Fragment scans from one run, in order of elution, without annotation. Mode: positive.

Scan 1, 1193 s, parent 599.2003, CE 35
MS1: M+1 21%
{"mz": [580.956, 563.069, 545.032, 527.075, 514.978, 485.158, 478.946, 461.138], "intensity": [995, 999, 94, 101, 39, 39, 51, 154]}

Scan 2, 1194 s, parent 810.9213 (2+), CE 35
{"mz": [1165.559, 1164.418, 793.436, 788.587, 787.854, 737.389, 736.520, 722.606, 680.050, 666.016], "intensity": [89, 162, 65, 71, 82, 107, 999, 131, 433, 139]}

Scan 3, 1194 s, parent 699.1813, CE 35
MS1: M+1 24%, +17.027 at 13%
{"mz": [681.336, 680.324, 617.935, 568.142, 551.386, 550.358, 545.693, 533.364, 450.482, 427.199], "intensity": [548, 300, 353, 999, 336, 352, 179, 170, 170, 169]}

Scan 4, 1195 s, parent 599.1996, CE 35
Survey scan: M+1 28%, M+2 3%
{"mz": [580.973, 563.072, 544.994, 527.137, 515.039, 485.126, 478.996, 461.140], "intensity": [965, 999, 116, 100, 49, 45, 65, 138]}

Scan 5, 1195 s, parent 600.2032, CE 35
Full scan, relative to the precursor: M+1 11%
{"mz": [582.023, 564.060, 546.106, 528.072, 516.141, 509.588, 486.101, 480.161, 479.519, 462.062], "intensity": [901, 999, 59, 180, 33, 31, 74, 64, 33, 141]}

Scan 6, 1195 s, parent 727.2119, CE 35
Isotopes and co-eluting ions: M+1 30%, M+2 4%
{"mz": [708.526, 637.004, 594.919, 580.886, 565.131, 473.074, 448.975, 432.905, 419.182, 287.090], "intensity": [32, 26, 159, 118, 35, 24, 135, 32, 60, 999]}

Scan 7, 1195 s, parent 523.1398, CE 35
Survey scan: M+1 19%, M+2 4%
{"mz": [273.109, 251.076, 234.164, 188.075], "intensity": [123, 999, 51, 28]}

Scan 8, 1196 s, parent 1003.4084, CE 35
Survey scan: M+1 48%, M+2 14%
{"mz": [971.228, 841.206, 814.204, 809.195, 684.083, 679.258, 652.264, 647.145, 643.141, 522.237], "intensity": [729, 982, 177, 532, 329, 999, 217, 624, 146, 159]}

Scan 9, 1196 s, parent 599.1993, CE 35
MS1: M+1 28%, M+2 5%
{"mz": [580.989, 563.043, 545.132, 527.067, 515.079, 485.171, 478.963, 461.047], "intensity": [996, 999, 106, 100, 38, 49, 51, 144]}

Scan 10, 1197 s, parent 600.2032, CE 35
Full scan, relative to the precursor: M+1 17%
{"mz": [582.078, 564.045, 546.112, 528.168, 515.977, 486.273, 479.868, 462.122, 461.207, 432.198], "intensity": [956, 999, 74, 86, 42, 28, 82, 144, 38, 27]}

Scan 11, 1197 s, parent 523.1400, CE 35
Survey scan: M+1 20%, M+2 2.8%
{"mz": [273.067, 251.061, 234.113, 188.106], "intensity": [120, 999, 52, 23]}

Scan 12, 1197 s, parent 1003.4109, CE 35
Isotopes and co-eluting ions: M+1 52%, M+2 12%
{"mz": [971.188, 846.286, 841.285, 809.265, 684.219, 679.153, 652.097, 647.302, 522.120, 464.201], "intensity": [604, 156, 804, 497, 259, 999, 158, 471, 159, 127]}

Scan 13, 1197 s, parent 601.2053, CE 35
{"mz": [582.948, 581.004, 565.060, 563.088, 547.155, 529.115, 517.066, 487.053, 463.066, 461.129], "intensity": [999, 42, 953, 56, 73, 88, 32, 40, 85, 34]}

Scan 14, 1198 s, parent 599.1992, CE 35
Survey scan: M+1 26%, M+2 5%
{"mz": [580.928, 563.098, 545.105, 527.068, 515.047, 485.138, 478.994, 461.123], "intensity": [996, 999, 87, 97, 44, 37, 53, 145]}

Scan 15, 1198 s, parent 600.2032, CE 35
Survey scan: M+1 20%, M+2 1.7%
{"mz": [582.035, 564.116, 546.035, 528.197, 515.748, 480.053, 479.340, 462.105, 443.996], "intensity": [999, 729, 45, 81, 32, 24, 22, 115, 24]}

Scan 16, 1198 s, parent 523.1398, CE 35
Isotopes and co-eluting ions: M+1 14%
{"mz": [273.190, 251.065, 234.141, 188.113], "intensity": [114, 999, 41, 27]}

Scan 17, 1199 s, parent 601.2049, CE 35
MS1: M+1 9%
{"mz": [583.057, 565.112, 563.170, 547.132, 529.150, 516.875, 481.082, 463.153, 462.183, 439.116], "intensity": [999, 978, 63, 82, 99, 29, 65, 64, 24, 28]}

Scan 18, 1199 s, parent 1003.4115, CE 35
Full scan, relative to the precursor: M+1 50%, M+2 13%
{"mz": [971.347, 970.673, 841.184, 814.144, 809.311, 791.180, 684.327, 679.209, 652.165, 647.218], "intensity": [460, 168, 999, 179, 650, 194, 213, 993, 232, 637]}

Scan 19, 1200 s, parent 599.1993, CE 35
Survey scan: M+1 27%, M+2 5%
{"mz": [580.933, 563.089, 545.102, 527.042, 514.994, 485.196, 478.912, 461.172], "intensity": [973, 999, 96, 91, 38, 53, 71, 162]}

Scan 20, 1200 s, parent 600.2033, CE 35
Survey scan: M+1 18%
{"mz": [581.956, 581.214, 564.132, 545.946, 528.135, 515.993, 486.187, 479.899, 462.054, 461.134], "intensity": [999, 34, 897, 81, 115, 27, 30, 21, 82, 24]}

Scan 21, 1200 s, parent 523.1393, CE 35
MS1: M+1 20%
{"mz": [273.176, 251.049, 234.071, 188.057], "intensity": [128, 999, 39, 23]}

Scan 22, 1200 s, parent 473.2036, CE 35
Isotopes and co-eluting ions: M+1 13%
{"mz": [455.343, 454.710, 445.207, 437.108, 429.059, 367.093, 342.019, 231.168, 225.076, 207.230], "intensity": [999, 723, 311, 283, 144, 751, 199, 169, 158, 909]}

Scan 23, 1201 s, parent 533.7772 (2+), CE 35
{"mz": [516.297, 515.254, 497.118, 489.280, 472.935, 452.374, 434.719, 403.053, 371.163, 286.209], "intensity": [375, 999, 213, 620, 251, 235, 195, 211, 522, 365]}

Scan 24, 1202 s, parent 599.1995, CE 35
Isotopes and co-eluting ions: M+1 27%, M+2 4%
{"mz": [580.982, 563.072, 545.071, 527.097, 515.043, 485.064, 479.024, 461.156, 436.945], "intensity": [999, 939, 93, 113, 34, 40, 56, 165, 25]}

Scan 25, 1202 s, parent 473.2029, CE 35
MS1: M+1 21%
{"mz": [455.118, 454.206, 437.033, 375.322, 367.152, 249.004, 230.975, 225.062, 207.065, 189.228], "intensity": [521, 196, 72, 61, 68, 171, 89, 126, 999, 119]}

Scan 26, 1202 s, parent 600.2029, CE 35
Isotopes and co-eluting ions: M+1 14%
{"mz": [582.102, 570.393, 564.089, 555.732, 549.967, 527.911, 479.862, 471.202, 437.892, 382.180], "intensity": [999, 163, 615, 248, 152, 153, 178, 125, 132, 118]}

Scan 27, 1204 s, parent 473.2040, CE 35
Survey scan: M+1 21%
{"mz": [455.160, 454.382, 443.323, 342.176, 249.008, 231.040, 225.198, 213.080, 207.104, 189.145], "intensity": [591, 320, 58, 72, 111, 117, 64, 53, 999, 110]}

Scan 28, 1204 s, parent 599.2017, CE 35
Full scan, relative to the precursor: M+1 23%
{"mz": [580.952, 563.026, 561.185, 555.355, 544.708, 527.123, 515.172, 513.025, 511.303, 436.747], "intensity": [999, 756, 229, 273, 202, 258, 211, 212, 367, 337]}

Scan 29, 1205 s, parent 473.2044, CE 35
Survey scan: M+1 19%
{"mz": [454.937, 453.909, 413.097, 367.376, 324.732, 243.221, 207.115, 188.989, 163.168, 149.157], "intensity": [999, 219, 156, 89, 107, 83, 754, 173, 81, 218]}

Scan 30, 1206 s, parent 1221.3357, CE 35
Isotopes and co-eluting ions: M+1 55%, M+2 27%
{"mz": [1089.873, 989.901, 978.118, 890.001, 877.974, 865.902, 786.819, 765.885, 666.031, 631.976], "intensity": [999, 696, 252, 76, 145, 187, 100, 75, 96, 119]}

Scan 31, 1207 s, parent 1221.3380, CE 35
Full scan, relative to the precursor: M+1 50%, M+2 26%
{"mz": [1090.027, 998.030, 990.012, 989.318, 977.979, 975.967, 877.904, 757.799, 655.074, 646.006], "intensity": [999, 48, 617, 105, 304, 49, 138, 85, 42, 67]}

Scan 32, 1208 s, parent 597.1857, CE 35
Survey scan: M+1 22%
{"mz": [579.107, 578.408, 434.982, 417.133, 399.123, 381.038, 339.196, 315.057, 297.187, 273.129], "intensity": [70, 90, 999, 192, 33, 24, 28, 45, 33, 694]}

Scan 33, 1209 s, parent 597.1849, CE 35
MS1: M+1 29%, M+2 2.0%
{"mz": [579.254, 578.563, 435.028, 417.009, 399.155, 381.131, 339.197, 315.080, 297.163, 273.087], "intensity": [52, 46, 999, 151, 34, 28, 48, 40, 28, 715]}

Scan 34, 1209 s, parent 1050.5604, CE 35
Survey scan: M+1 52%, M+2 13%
{"mz": [1032.509, 918.523, 594.467, 576.527, 432.398, 414.413], "intensity": [999, 28, 33, 37, 66, 96]}

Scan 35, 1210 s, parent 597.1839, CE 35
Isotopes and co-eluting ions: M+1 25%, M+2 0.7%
{"mz": [578.886, 434.980, 417.144, 399.148, 339.255, 315.162, 309.056, 297.083, 273.109], "intensity": [61, 999, 187, 32, 39, 38, 26, 32, 655]}

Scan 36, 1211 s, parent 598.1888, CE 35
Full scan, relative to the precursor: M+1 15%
{"mz": [580.301, 579.389, 436.079, 434.936, 418.282, 400.089, 340.185, 274.155, 273.093, 195.070], "intensity": [66, 41, 999, 322, 118, 50, 60, 365, 424, 33]}

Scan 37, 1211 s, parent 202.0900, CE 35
{"mz": [184.932, 159.103, 156.169, 132.102, 113.042, 88.062, 85.045], "intensity": [999, 92, 178, 615, 566, 22, 64]}

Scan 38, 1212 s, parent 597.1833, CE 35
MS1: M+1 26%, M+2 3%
{"mz": [578.949, 434.975, 417.100, 399.031, 381.128, 339.207, 315.134, 297.169, 273.101], "intensity": [69, 999, 186, 33, 20, 31, 45, 27, 626]}

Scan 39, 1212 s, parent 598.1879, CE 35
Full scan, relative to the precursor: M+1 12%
{"mz": [579.979, 493.215, 436.074, 434.990, 418.191, 382.158, 369.976, 316.081, 274.188, 273.038], "intensity": [135, 27, 999, 303, 126, 37, 30, 35, 377, 369]}

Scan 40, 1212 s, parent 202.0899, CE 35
{"mz": [184.971, 159.085, 156.173, 132.021, 113.049, 98.090, 85.113], "intensity": [999, 89, 160, 594, 536, 208, 47]}

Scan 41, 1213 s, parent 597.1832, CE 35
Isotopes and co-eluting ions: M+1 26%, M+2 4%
{"mz": [579.049, 435.004, 417.077, 399.114, 339.090, 315.181, 297.167, 273.111], "intensity": [74, 999, 184, 34, 40, 60, 27, 652]}

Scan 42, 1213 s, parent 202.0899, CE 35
{"mz": [185.014, 159.101, 156.105, 132.006, 121.990, 113.122, 85.091], "intensity": [999, 97, 178, 596, 24, 519, 59]}

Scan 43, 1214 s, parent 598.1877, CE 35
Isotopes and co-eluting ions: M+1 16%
{"mz": [580.187, 579.392, 554.340, 436.038, 435.080, 418.170, 417.069, 350.330, 274.236, 273.214], "intensity": [214, 86, 63, 999, 260, 140, 115, 73, 376, 362]}

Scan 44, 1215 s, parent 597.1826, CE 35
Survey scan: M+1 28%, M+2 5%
{"mz": [579.165, 578.378, 434.948, 417.052, 399.230, 381.028, 339.202, 315.187, 297.202, 273.128], "intensity": [81, 37, 999, 221, 30, 32, 33, 59, 35, 666]}

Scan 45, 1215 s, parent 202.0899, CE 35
{"mz": [184.972, 159.105, 156.157, 131.993, 113.035, 85.076], "intensity": [999, 88, 172, 591, 575, 63]}

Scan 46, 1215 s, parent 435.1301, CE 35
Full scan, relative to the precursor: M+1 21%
{"mz": [416.997, 399.065, 381.065, 369.045, 339.117, 315.077, 297.120, 273.094], "intensity": [999, 179, 182, 88, 100, 179, 27, 165]}

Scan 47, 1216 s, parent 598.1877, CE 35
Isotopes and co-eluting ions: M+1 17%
{"mz": [580.230, 517.143, 435.963, 434.828, 418.360, 392.161, 375.173, 350.241, 274.161, 273.172], "intensity": [112, 181, 999, 313, 184, 90, 65, 64, 461, 481]}

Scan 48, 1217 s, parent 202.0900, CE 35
{"mz": [184.989, 158.988, 156.057, 132.002, 122.119, 113.078, 98.138, 88.084, 85.101], "intensity": [999, 100, 158, 608, 22, 584, 252, 27, 63]}

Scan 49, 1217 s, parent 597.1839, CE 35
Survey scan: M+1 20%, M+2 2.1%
{"mz": [579.191, 578.367, 434.957, 417.072, 398.940, 390.992, 339.190, 315.021, 297.165, 273.136], "intensity": [61, 50, 999, 203, 28, 52, 35, 61, 35, 586]}

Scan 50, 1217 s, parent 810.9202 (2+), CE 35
{"mz": [1221.502, 1165.538, 1164.476, 1065.470, 788.588, 737.381, 736.536, 722.657, 680.065, 666.074], "intensity": [87, 96, 177, 90, 125, 165, 999, 127, 598, 145]}

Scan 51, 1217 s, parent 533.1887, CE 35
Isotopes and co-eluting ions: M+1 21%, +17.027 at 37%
{"mz": [515.233, 514.243, 488.872, 474.864, 466.486, 454.843, 451.699, 442.898, 371.297, 356.981], "intensity": [235, 268, 186, 73, 146, 116, 999, 130, 325, 76]}

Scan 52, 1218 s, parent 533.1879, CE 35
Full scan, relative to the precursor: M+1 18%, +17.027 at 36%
{"mz": [516.288, 515.339, 514.687, 489.375, 454.838, 451.837, 451.150, 371.288, 370.655, 285.294], "intensity": [199, 738, 567, 486, 417, 999, 792, 311, 616, 206]}

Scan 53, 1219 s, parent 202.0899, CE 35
{"mz": [185.000, 159.092, 156.155, 131.973, 113.133, 85.084], "intensity": [999, 71, 157, 577, 554, 59]}

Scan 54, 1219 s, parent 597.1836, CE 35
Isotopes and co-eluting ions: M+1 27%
{"mz": [579.132, 578.377, 434.996, 417.047, 399.071, 381.051, 339.124, 315.131, 297.101, 273.117], "intensity": [97, 86, 999, 301, 60, 42, 44, 48, 33, 523]}

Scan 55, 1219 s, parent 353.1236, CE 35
{"mz": [343.920, 338.791, 335.277, 334.062, 330.663, 325.246, 321.173, 311.337, 307.875, 205.041], "intensity": [335, 216, 909, 256, 183, 277, 695, 228, 999, 147]}

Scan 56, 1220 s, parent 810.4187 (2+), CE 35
{"mz": [1165.502, 1164.493, 793.061, 788.119, 736.977, 736.330, 722.601, 680.428, 679.816, 666.035], "intensity": [195, 280, 197, 355, 905, 999, 199, 471, 584, 206]}

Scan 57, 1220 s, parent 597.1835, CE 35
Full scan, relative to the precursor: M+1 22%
{"mz": [578.984, 578.140, 434.929, 416.993, 399.255, 381.001, 339.096, 315.137, 297.267, 273.159], "intensity": [106, 52, 999, 381, 71, 56, 73, 70, 47, 370]}

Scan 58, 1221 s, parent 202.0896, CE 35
{"mz": [184.940, 159.128, 156.156, 132.048, 113.129, 98.112, 88.085, 85.021], "intensity": [999, 118, 194, 561, 536, 222, 29, 58]}

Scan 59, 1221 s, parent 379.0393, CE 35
{"mz": [310.958, 309.952], "intensity": [999, 330]}

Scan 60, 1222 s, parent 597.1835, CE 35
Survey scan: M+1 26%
{"mz": [579.256, 578.433, 435.071, 434.457, 417.133, 399.239, 381.106, 339.285, 315.170, 273.213], "intensity": [56, 70, 999, 110, 522, 102, 92, 103, 105, 253]}

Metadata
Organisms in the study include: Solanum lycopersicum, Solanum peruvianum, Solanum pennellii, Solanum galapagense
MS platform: LTQ-FT (Thermo Fisher Scientific)
Sample: organism: Solanum pimpinellifolium; tissue: fruit; cultivar: LA1589
Project: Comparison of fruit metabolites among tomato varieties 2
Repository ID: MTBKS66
